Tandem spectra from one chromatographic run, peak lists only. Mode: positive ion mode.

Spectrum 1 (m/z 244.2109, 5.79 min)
154.074 / 100
172.109 / 73
175.883 / 49
185.012 / 59
198.138 / 51
200.961 / 56
203.091 / 48
203.193 / 49
225.256 / 48
232.045 / 52

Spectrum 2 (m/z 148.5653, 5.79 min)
106.002 / 10
107.071 / 5
120.080 / 10
122.097 / 8
124.013 / 6
130.967 / 6
132.011 / 6
134.096 / 39
135.104 / 100
147.040 / 5

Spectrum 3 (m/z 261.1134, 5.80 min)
135.087 / 13
176.930 / 15
181.097 / 13
191.073 / 15
201.100 / 21
217.044 / 14
236.935 / 15
243.108 / 20
259.146 / 29
261.111 / 100

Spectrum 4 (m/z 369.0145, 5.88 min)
214.093 / 61
326.092 / 72
327.229 / 72
328.937 / 62
329.360 / 63
338.005 / 62
340.002 / 71
347.844 / 64
348.997 / 100
367.277 / 96

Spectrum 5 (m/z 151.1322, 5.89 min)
104.048 / 2
111.013 / 2
120.083 / 13
121.085 / 2
122.099 / 4
132.008 / 3
134.096 / 26
135.104 / 100
136.108 / 12
151.130 / 14

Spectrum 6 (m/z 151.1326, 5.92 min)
115.057 / 4
117.066 / 4
120.081 / 6
122.097 / 4
132.001 / 10
134.096 / 34
135.104 / 100
136.106 / 22
149.111 / 4
151.130 / 21

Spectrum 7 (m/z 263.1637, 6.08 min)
122.095 / 16
122.976 / 15
134.976 / 14
143.083 / 13
179.966 / 14
180.954 / 13
205.908 / 13
227.977 / 15
261.131 / 21
263.160 / 100

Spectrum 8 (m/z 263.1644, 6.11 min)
101.955 / 7
115.961 / 6
138.947 / 7
145.102 / 5
146.929 / 5
205.070 / 5
207.095 / 5
244.137 / 6
261.128 / 10
263.161 / 100

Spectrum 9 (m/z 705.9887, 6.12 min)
107.965 / 9
263.162 / 11
331.889 / 10
342.236 / 11
437.993 / 9
456.103 / 10
622.031 / 16
622.952 / 9
644.008 / 100
645.010 / 13

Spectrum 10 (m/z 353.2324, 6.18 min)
123.082 / 79
138.964 / 76
157.920 / 89
165.123 / 84
175.923 / 84
192.951 / 91
197.109 / 84
310.124 / 83
314.136 / 90
337.917 / 100

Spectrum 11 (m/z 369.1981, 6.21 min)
108.999 / 51
233.010 / 49
249.968 / 51
308.987 / 51
336.032 / 46
338.993 / 71
348.998 / 51
354.666 / 62
367.151 / 100
369.198 / 84

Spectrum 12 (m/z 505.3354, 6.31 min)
209.966 / 10
228.930 / 12
258.059 / 10
332.038 / 11
340.971 / 10
415.171 / 11
419.170 / 11
442.487 / 12
475.994 / 11
505.334 / 100

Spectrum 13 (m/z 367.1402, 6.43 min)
106.075 / 38
208.906 / 30
244.128 / 34
250.109 / 29
256.192 / 30
281.187 / 32
327.219 / 33
361.025 / 35
365.139 / 100
365.364 / 35

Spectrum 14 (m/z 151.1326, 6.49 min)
105.078 / 4
117.025 / 5
119.012 / 4
120.080 / 6
132.002 / 6
134.096 / 51
135.104 / 100
136.107 / 19
149.011 / 4
151.130 / 34

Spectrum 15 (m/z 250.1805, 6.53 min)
143.038 / 72
143.104 / 73
152.000 / 76
162.094 / 77
169.103 / 96
183.119 / 100
188.920 / 72
191.081 / 76
215.081 / 94
220.993 / 79

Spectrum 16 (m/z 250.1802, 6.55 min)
147.060 / 100
175.121 / 49
202.955 / 53
208.179 / 50
211.969 / 49
223.069 / 58
234.983 / 66
236.116 / 50
241.124 / 55
246.975 / 50

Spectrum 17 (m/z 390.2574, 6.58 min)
159.902 / 98
160.971 / 83
219.936 / 84
239.181 / 86
267.921 / 86
271.776 / 90
275.902 / 85
341.949 / 86
355.011 / 100
388.274 / 94

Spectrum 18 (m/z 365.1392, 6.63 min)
167.011 / 69
184.947 / 73
248.124 / 82
257.969 / 93
258.948 / 70
280.013 / 100
305.185 / 76
309.204 / 76
321.994 / 67
363.032 / 65

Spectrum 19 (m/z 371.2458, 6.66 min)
217.968 / 70
247.113 / 59
291.209 / 61
300.107 / 67
328.989 / 100
340.005 / 62
353.970 / 62
355.962 / 63
357.897 / 66
358.017 / 64

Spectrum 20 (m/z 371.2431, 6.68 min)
121.101 / 38
209.013 / 32
247.944 / 30
301.020 / 30
313.942 / 38
328.993 / 70
347.999 / 56
350.132 / 30
358.002 / 33
371.240 / 100

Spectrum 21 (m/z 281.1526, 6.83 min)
117.072 / 10
179.963 / 11
196.919 / 13
200.933 / 10
200.981 / 11
246.897 / 10
247.135 / 11
258.168 / 13
271.097 / 10
281.152 / 100

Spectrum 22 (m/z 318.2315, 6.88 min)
103.934 / 12
129.073 / 9
134.949 / 13
136.063 / 49
138.074 / 9
157.106 / 11
236.940 / 12
301.100 / 10
302.241 / 10
318.229 / 100

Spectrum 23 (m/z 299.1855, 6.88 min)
107.084 / 10
174.067 / 10
229.943 / 12
253.064 / 10
255.104 / 10
257.246 / 10
273.014 / 10
275.258 / 10
289.141 / 10
299.182 / 100

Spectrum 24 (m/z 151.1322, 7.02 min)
91.054 / 4
105.069 / 3
119.068 / 3
120.081 / 5
128.021 / 3
134.097 / 30
135.104 / 100
136.105 / 15
148.108 / 3
151.130 / 33

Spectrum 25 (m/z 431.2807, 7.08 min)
117.068 / 14
313.213 / 13
373.192 / 12
375.209 / 14
378.060 / 14
378.385 / 17
390.398 / 13
401.183 / 12
429.151 / 12
431.275 / 100

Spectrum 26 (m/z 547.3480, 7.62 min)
283.032 / 16
306.863 / 15
350.921 / 17
381.162 / 17
384.944 / 18
456.380 / 16
473.393 / 21
507.680 / 15
538.020 / 16
547.344 / 100

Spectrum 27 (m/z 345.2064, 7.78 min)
165.152 / 14
203.136 / 14
220.934 / 11
231.109 / 10
271.176 / 12
283.202 / 13
308.098 / 12
319.990 / 11
335.168 / 14
345.205 / 100

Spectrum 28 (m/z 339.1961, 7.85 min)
198.966 / 14
216.189 / 12
227.066 / 12
229.150 / 15
230.118 / 14
237.958 / 12
274.196 / 15
337.102 / 16
337.233 / 55
339.196 / 100

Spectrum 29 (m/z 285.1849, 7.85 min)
131.081 / 11
139.112 / 11
150.136 / 16
153.069 / 9
159.076 / 9
189.152 / 10
212.950 / 13
227.938 / 10
234.983 / 9
285.182 / 100

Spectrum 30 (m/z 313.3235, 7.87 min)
143.167 / 13
149.135 / 15
172.170 / 28
179.150 / 16
206.909 / 15
267.143 / 13
274.179 / 13
285.935 / 14
293.213 / 13
313.320 / 100

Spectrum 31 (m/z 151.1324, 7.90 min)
94.079 / 3
106.066 / 6
120.079 / 9
121.027 / 5
132.005 / 5
133.848 / 4
134.097 / 34
135.104 / 100
136.108 / 17
151.130 / 46

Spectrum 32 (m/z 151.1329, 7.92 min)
92.055 / 2
120.081 / 9
121.085 / 3
132.004 / 2
134.096 / 31
135.104 / 100
136.108 / 10

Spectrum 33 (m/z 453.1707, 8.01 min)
128.980 / 13
141.071 / 15
145.099 / 13
237.037 / 13
274.898 / 13
347.162 / 14
359.252 / 13
373.000 / 17
417.119 / 16
453.168 / 100

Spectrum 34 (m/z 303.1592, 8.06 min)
102.091 / 8
119.081 / 9
135.120 / 7
145.102 / 7
157.096 / 7
187.149 / 8
192.943 / 9
229.283 / 8
285.216 / 8
303.156 / 100

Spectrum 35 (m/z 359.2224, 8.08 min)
165.021 / 4
219.045 / 5
232.983 / 6
251.124 / 5
279.231 / 4
303.160 / 6
317.166 / 4
357.103 / 4
357.200 / 13
359.219 / 100

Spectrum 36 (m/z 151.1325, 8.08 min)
106.065 / 4
107.072 / 3
119.072 / 4
120.080 / 11
122.095 / 3
132.001 / 3
134.096 / 38
135.104 / 100
136.106 / 8
151.131 / 26

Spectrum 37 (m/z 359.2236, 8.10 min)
80.050 / 3
121.031 / 3
161.128 / 3
172.111 / 3
312.924 / 3
313.188 / 3
329.172 / 3
343.294 / 3
357.202 / 10
359.221 / 100

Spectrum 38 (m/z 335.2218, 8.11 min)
162.135 / 14
164.942 / 17
169.088 / 18
257.193 / 16
269.188 / 17
295.097 / 17
295.210 / 15
319.222 / 13
333.069 / 13
335.219 / 100

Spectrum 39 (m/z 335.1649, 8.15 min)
137.957 / 9
145.064 / 8
197.134 / 8
227.064 / 10
245.907 / 9
294.308 / 8
314.097 / 10
317.212 / 9
320.941 / 9
335.162 / 100

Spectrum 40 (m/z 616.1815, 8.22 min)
381.908 / 12
468.112 / 12
476.007 / 12
502.010 / 12
533.970 / 12
555.153 / 13
557.161 / 87
558.165 / 29
614.177 / 12
616.174 / 100

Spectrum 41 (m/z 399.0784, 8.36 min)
105.034 / 17
149.061 / 31
160.989 / 16
179.001 / 33
197.013 / 18
215.020 / 20
337.103 / 12
347.987 / 16
368.996 / 12
399.075 / 100

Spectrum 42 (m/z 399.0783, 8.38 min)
105.035 / 14
149.060 / 32
160.989 / 23
179.001 / 29
197.010 / 35
215.021 / 17
267.054 / 14
367.999 / 15
371.081 / 11
399.075 / 100

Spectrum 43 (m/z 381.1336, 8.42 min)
95.087 / 5
135.120 / 5
293.854 / 6
312.055 / 6
318.230 / 5
341.205 / 7
343.211 / 7
360.250 / 6
364.282 / 11
381.129 / 100

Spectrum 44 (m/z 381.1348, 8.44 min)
149.057 / 7
246.963 / 8
287.017 / 7
296.192 / 9
328.079 / 7
328.259 / 8
335.004 / 8
346.272 / 12
364.318 / 9
381.131 / 100

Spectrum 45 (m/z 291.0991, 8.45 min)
164.983 / 13
181.073 / 12
186.039 / 17
199.075 / 12
199.983 / 14
213.047 / 36
215.058 / 14
275.195 / 11
289.211 / 25
291.096 / 100

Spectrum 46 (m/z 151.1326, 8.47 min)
120.080 / 12
121.085 / 4
122.093 / 2
134.097 / 28
135.104 / 100
136.107 / 13
151.130 / 13

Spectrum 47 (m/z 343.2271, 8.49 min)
154.931 / 23
160.989 / 30
163.073 / 25
236.927 / 26
267.218 / 27
274.918 / 24
314.101 / 24
332.143 / 24
341.207 / 100
341.260 / 24

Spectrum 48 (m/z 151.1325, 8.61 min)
106.067 / 4
117.073 / 3
120.082 / 6
134.097 / 24
135.104 / 100
136.107 / 16
151.131 / 15

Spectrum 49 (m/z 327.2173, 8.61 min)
163.155 / 10
195.116 / 11
205.004 / 9
235.004 / 12
244.950 / 11
267.264 / 10
276.071 / 9
285.283 / 14
325.211 / 9
327.214 / 100

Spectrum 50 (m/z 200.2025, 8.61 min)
125.985 / 16
145.102 / 14
153.912 / 15
160.981 / 14
161.968 / 19
170.139 / 16
176.042 / 14
177.094 / 18
186.089 / 25
200.201 / 100

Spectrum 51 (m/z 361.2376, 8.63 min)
154.894 / 33
220.952 / 36
231.954 / 31
261.176 / 29
271.248 / 36
314.203 / 30
316.670 / 30
323.196 / 39
353.169 / 33
359.220 / 100

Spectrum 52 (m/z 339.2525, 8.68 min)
201.105 / 9
299.155 / 9
302.912 / 11
303.224 / 17
303.310 / 11
309.210 / 10
310.910 / 11
337.102 / 16
337.235 / 17
339.249 / 100

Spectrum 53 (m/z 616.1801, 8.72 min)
311.935 / 10
498.142 / 16
539.849 / 9
539.905 / 10
540.002 / 14
552.505 / 9
557.159 / 57
558.166 / 32
572.098 / 9
616.174 / 100

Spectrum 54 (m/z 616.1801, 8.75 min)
313.216 / 12
327.179 / 12
339.155 / 13
498.145 / 19
499.956 / 15
532.963 / 18
556.164 / 24
557.165 / 49
558.161 / 30
616.173 / 100

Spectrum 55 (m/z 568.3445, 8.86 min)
104.102 / 26
184.074 / 43
203.153 / 15
301.103 / 16
438.535 / 15
444.389 / 16
453.171 / 16
492.027 / 18
566.317 / 19
568.339 / 100

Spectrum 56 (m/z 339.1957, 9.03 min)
143.071 / 10
255.132 / 8
301.183 / 9
302.673 / 9
314.895 / 8
317.227 / 8
337.101 / 10
337.192 / 8
337.235 / 12
339.194 / 100

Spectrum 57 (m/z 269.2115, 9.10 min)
163.066 / 16
183.127 / 14
184.071 / 15
198.966 / 14
210.977 / 13
213.947 / 14
245.782 / 13
247.219 / 15
258.158 / 14
269.209 / 100

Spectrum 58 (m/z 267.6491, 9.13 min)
104.105 / 35
105.110 / 33
112.992 / 58
118.921 / 41
121.017 / 35
136.996 / 30
162.946 / 46
184.074 / 100
192.957 / 58
237.117 / 32

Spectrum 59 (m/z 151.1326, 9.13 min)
91.056 / 2
94.065 / 2
107.072 / 2
120.081 / 8
122.099 / 4
134.097 / 36
135.104 / 100
136.107 / 20
151.131 / 30

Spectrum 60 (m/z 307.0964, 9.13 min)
102.099 / 32
112.997 / 27
180.958 / 35
184.073 / 94
198.966 / 25
277.153 / 100
286.158 / 52
289.221 / 40
305.156 / 57
307.092 / 50

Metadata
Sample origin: Veillonella oral taxon 158
Acquired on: maXis
Sample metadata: material: biofilm extract
Dataset: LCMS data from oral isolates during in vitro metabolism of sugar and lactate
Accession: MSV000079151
